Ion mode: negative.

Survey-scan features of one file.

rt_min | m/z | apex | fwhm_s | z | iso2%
3.98 | 205.047 | 5.3e2 | 3 | - | -
3.98 | 386.115 | 4.5e2 | 3 | 1 | -
3.98 | 223.058 | 4.5e2 | 4 | 1 | -
3.98 | 609.143 | 3.4e2 | 3 | - | -
3.98 | 824.150 | 2.5e2 | 3 | 1 | -
3.98 | 484.031 | 2.4e2 | 3 | 1 | -
3.98 | 247.059 | 2.0e2 | 3 | - | -
3.98 | 190.025 | 9.9e1 | 3 | - | -
3.98 | 474.000 | 8.4e1 | 3 | - | -
3.98 | 164.046 | 7.6e1 | 3 | - | -
3.98 | 206.053 | 7.3e1 | 3 | - | -
3.98 | 265.072 | 6.8e1 | 4 | - | -
3.99 | 519.185 | 1.1e2 | 4 | 1 | -
3.99 | 681.234 | 9.6e1 | 3 | 1 | -
3.99 | 722.114 | 5.6e1 | 3 | - | -
4.03 | 431.189 | 2.2e2 | 3 | - | -
4.03 | 433.202 | 9.3e1 | 2 | - | -
4.03 | 389.124 | 8.7e1 | 3 | - | -
4.03 | 193.050 | 6.8e1 | 4 | - | -
4.04 | 369.083 | 1.6e2 | 3 | 1 | -
4.10 | 755.202 | 9.1e1 | 4 | - | -
4.12 | 533.164 | 1.1e2 | 4 | - | -
4.15 | 1341.336 | 1.4e2 | 5 | 1 | 35
4.16 | 825.243 | 1.3e2 | 3 | 1 | 8
4.17 | 648.157 | 1.3e2 | 4 | 2 | -
4.17 | 460.128 | 1.0e2 | 3 | - | -
4.17 | 137.013 | 6.0e1 | 5 | - | -
4.19 | 513.205 | 2.3e2 | 4 | - | -
4.26 | 693.076 | 1.1e2 | 4 | - | -
4.26 | 402.087 | 6.2e1 | 5 | - | -
4.27 | 593.142 | 2.7e3 | 4 | 1 | -
4.27 | 322.093 | 2.6e2 | 3 | - | -
4.27 | 692.071 | 1.2e2 | 4 | - | -
4.27 | 646.060 | 8.3e1 | 3 | 1 | -
4.28 | 420.034 | 1.0e2 | 4 | - | -
4.29 | 235.121 | 7.6e1 | 3 | - | -
4.30 | 235.117 | 7.0e1 | 4 | - | -
4.34 | 623.156 | 6.6e1 | 3 | - | -
4.35 | 513.204 | 6.0e1 | 5 | - | -
4.37 | 753.226 | 7.1e1 | 4 | - | -
4.38 | 530.108 | 8.4e1 | 3 | - | -
4.39 | 385.186 | 1.6e2 | 3 | - | -
4.47 | 813.318 | 1.0e2 | 3 | - | -
4.48 | 797.328 | 1.1e2 | 3 | 1 | -
4.51 | 480.057 | 1.6e3 | 4 | 1 | 14
4.52 | 477.054 | 2.3e3 | 3 | 1 | 17
4.52 | 446.041 | 6.5e2 | 4 | - | -
4.52 | 447.049 | 4.5e2 | 4 | - | -
4.52 | 449.065 | 1.1e2 | 3 | - | -
4.52 | 509.053 | 1.1e2 | 3 | - | -
4.52 | 575.976 | 1.2e2 | 3 | - | -
4.56 | 824.291 | 6.8e1 | 2 | - | -
4.57 | 431.189 | 5.2e2 | 3 | 1 | -
4.57 | 530.105 | 2.5e2 | 3 | - | -
4.57 | 510.048 | 1.2e2 | 3 | - | -
4.57 | 485.107 | 1.1e2 | 2 | - | -
4.61 | 1155.311 | 6.7e1 | 4 | - | -
4.62 | 577.144 | 4.1e3 | 4 | - | -
4.62 | 578.155 | 1.4e3 | 4 | 1 | -
4.62 | 676.073 | 2.5e2 | 4 | - | -
4.62 | 677.078 | 2.2e2 | 4 | 1 | 24
4.67 | 565.188 | 1.4e2 | 4 | - | -
4.69 | 329.138 | 1.2e2 | 3 | - | -
4.69 | 359.149 | 5.8e1 | 4 | - | -
4.70 | 521.203 | 1.2e2 | 3 | - | -
4.79 | 562.058 | 1.7e2 | 4 | 1 | -
4.79 | 533.161 | 1.2e2 | 3 | - | -
4.80 | 341.103 | 5.5e1 | 4 | - | -
4.89 | 510.192 | 9.6e1 | 5 | - | -
4.89 | 649.178 | 6.5e1 | 9 | - | -
4.90 | 223.042 | 2.1e3 | 3 | - | -
4.90 | 732.055 | 2.0e3 | 4 | 1 | 19
4.90 | 703.106 | 4.6e2 | 4 | 1 | -
4.90 | 438.985 | 3.9e2 | 5 | - | -
4.90 | 179.070 | 3.3e2 | 4 | - | -
4.90 | 735.068 | 3.0e2 | 5 | 1 | 33
4.90 | 463.937 | 1.6e2 | 4 | - | -
4.90 | 436.966 | 1.5e2 | 5 | - | -
4.90 | 465.936 | 1.2e2 | 3 | 1 | -
4.90 | 392.977 | 1.0e2 | 5 | - | -
4.90 | 743.066 | 9.4e1 | 3 | - | -
4.90 | 1073.133 | 7.8e1 | 4 | - | -
4.90 | 421.992 | 7.4e1 | 4 | - | -
4.90 | 147.042 | 5.5e1 | 5 | - | -
4.90 | 339.070 | 5.9e2 | 3 | 1 | -
4.90 | 224.063 | 5.8e2 | 4 | 1 | -
4.90 | 731.056 | 3.0e2 | 5 | - | -
4.90 | 208.034 | 3.0e2 | 5 | - | -
4.90 | 179.068 | 2.7e2 | 4 | - | -
4.90 | 115.002 | 2.0e2 | 4 | - | -
4.90 | 149.023 | 1.6e2 | 5 | - | -
4.90 | 741.060 | 1.3e2 | 4 | - | -
4.90 | 222.051 | 1.3e2 | 4 | - | -
4.90 | 702.114 | 1.2e2 | 5 | - | -
4.90 | 401.121 | 1.0e2 | 8 | - | -
4.90 | 728.065 | 9.7e1 | 4 | - | -
4.90 | 768.035 | 9.7e1 | 4 | - | -
4.90 | 223.417 | 7.8e1 | 3 | - | -
4.90 | 561.120 | 7.4e1 | 5 | - | -
4.90 | 309.100 | 6.0e1 | 4 | - | -
4.91 | 677.129 | 1.4e3 | 5 | 1 | 22
4.91 | 133.012 | 4.5e2 | 4 | - | -
4.91 | 730.050 | 3.7e2 | 5 | - | -
4.91 | 517.136 | 1.2e2 | 5 | - | -
4.91 | 717.079 | 1.0e2 | 6 | 1 | -
4.91 | 445.111 | 8.8e1 | 5 | 1 | -
4.91 | 239.057 | 6.2e1 | 4 | - | -
4.91 | 163.038 | 6.1e1 | 5 | - | -
4.91 | 729.057 | 5.9e1 | 5 | - | -
4.92 | 427.097 | 3.8e2 | 4 | 1 | -
4.92 | 483.989 | 2.5e2 | 8 | 1 | -
4.92 | 116.927 | 5.8e1 | 46 | - | -
4.92 | 455.040 | 5.5e1 | 5 | - | -
4.93 | 455.999 | 9.0e1 | 3 | - | -
4.97 | 533.165 | 8.2e1 | 5 | - | -
4.98 | 465.932 | 7.0e1 | 3 | - | -
5.06 | 357.133 | 8.8e1 | 5 | - | -
5.12 | 416.103 | 5.7e1 | 4 | - | -
5.14 | 469.204 | 7.8e1 | 5 | 1 | -
5.28 | 462.087 | 9.3e2 | 4 | 1 | 16
5.28 | 500.153 | 6.6e1 | 4 | - | -
5.29 | 478.084 | 5.5e2 | 5 | 1 | 17
5.42 | 500.154 | 6.7e1 | 6 | - | -
5.44 | 591.165 | 1.7e2 | 5 | 1 | -
5.71 | 508.095 | 1.5e2 | 6 | 1 | -
5.71 | 492.098 | 1.0e2 | 6 | - | -
5.76 | 591.167 | 3.2e2 | 7 | 1 | -
5.82 | 116.927 | 6.6e1 | 47 | - | -
5.99 | 476.083 | 4.2e3 | 5 | - | -
5.99 | 478.100 | 1.4e3 | 6 | - | -
5.99 | 479.110 | 2.5e2 | 6 | - | -
5.99 | 575.022 | 2.3e2 | 7 | 1 | -
6.00 | 477.100 | 1.5e3 | 6 | - | -
6.00 | 492.096 | 1.3e3 | 7 | 1 | 19
6.00 | 480.102 | 1.1e2 | 5 | - | -
6.05 | 591.024 | 5.6e1 | 6 | - | -
6.36 | 640.113 | 5.6e1 | 9 | - | -
6.49 | 623.201 | 1.2e2 | 5 | - | -
6.54 | 623.194 | 1.1e2 | 10 | 1 | -
8.94 | 530.087 | 1.2e2 | 21 | - | -
9.34 | 170.834 | 5.6e1 | 33 | - | -
9.35 | 530.081 | 6.6e1 | 4 | - | -
9.53 | 195.811 | 5.7e1 | 18 | - | -
9.73 | 195.809 | 5.7e1 | 8 | - | -
9.80 | 160.842 | 6.4e1 | 39 | - | -
9.90 | 162.838 | 5.8e1 | 26 | - | -
10.08 | 170.834 | 6.0e1 | 33 | - | -
10.09 | 195.809 | 6.0e1 | 4 | - | -
10.11 | 162.841 | 5.6e1 | 20 | - | -
10.16 | 162.839 | 6.3e1 | 11 | - | -
10.19 | 116.927 | 1.2e2 | 215 | - | -
10.22 | 197.808 | 7.6e1 | 40 | - | -
10.45 | 160.842 | 6.7e1 | 44 | - | -
10.46 | 162.839 | 6.5e1 | 24 | - | -
10.49 | 170.834 | 5.7e1 | 21 | - | -
10.52 | 197.809 | 8.3e1 | 17 | - | -
10.73 | 197.808 | 8.0e1 | 9 | - | -
10.84 | 195.812 | 7.0e1 | 48 | - | -
10.87 | 160.842 | 6.4e1 | 59 | - | -
10.97 | 195.815 | 6.2e1 | 5 | - | -
11.10 | 197.809 | 8.8e1 | 53 | - | -
11.11 | 162.839 | 5.8e1 | 20 | - | -
11.25 | 162.840 | 6.3e1 | 13 | - | -
11.57 | 162.838 | 6.0e1 | 16 | - | -
11.58 | 195.811 | 6.6e1 | 60 | - | -
11.78 | 115.920 | 5.7e1 | 50 | - | -
11.89 | 160.842 | 5.6e1 | 31 | - | -
12.04 | 170.833 | 8.3e1 | 92 | - | -
12.06 | 197.808 | 7.1e1 | 27 | - | -
12.08 | 195.810 | 5.9e1 | 11 | - | -
12.25 | 115.921 | 5.6e1 | 25 | - | -
12.28 | 170.834 | 8.0e1 | 18 | - | -
12.38 | 195.812 | 5.6e1 | 12 | - | -
12.39 | 197.808 | 6.8e1 | 23 | - | -
12.40 | 172.831 | 7.9e1 | 82 | - | -
12.47 | 172.831 | 7.4e1 | 10 | - | -
12.67 | 170.833 | 9.0e1 | 18 | - | -
12.74 | 170.835 | 9.2e1 | 5 | - | -
12.79 | 172.831 | 8.4e1 | 22 | - | -
12.79 | 197.807 | 6.0e1 | 9 | - | -
12.82 | 485.280 | 7.4e1 | 22 | - | -
12.92 | 168.836 | 7.4e1 | 58 | - | -
12.96 | 485.279 | 8.4e1 | 6 | - | -
13.01 | 263.165 | 5.9e1 | 9 | - | -
13.02 | 172.831 | 9.1e1 | 24 | - | -
13.19 | 485.280 | 9.0e1 | 33 | - | -
13.21 | 263.163 | 1.2e2 | 12 | - | -
13.33 | 168.835 | 6.4e1 | 5 | - | -
13.61 | 168.836 | 7.3e1 | 23 | - | -
13.92 | 168.839 | 6.6e1 | 4 | - | -
13.93 | 174.829 | 5.5e1 | 35 | - | -
14.19 | 170.833 | 1.1e2 | 146 | - | -
14.34 | 172.831 | 9.7e1 | 85 | - | -
14.38 | 168.836 | 8.3e1 | 47 | - | -
14.62 | 655.418 | 1.3e2 | 10 | 1 | -
14.63 | 405.261 | 8.0e1 | 5 | - | -
14.74 | 134.893 | 5.7e1 | 16 | - | -
14.78 | 172.831 | 8.9e1 | 23 | - | -
14.81 | 168.836 | 6.6e1 | 29 | - | -
14.82 | 134.887 | 6.5e1 | 6 | - | -
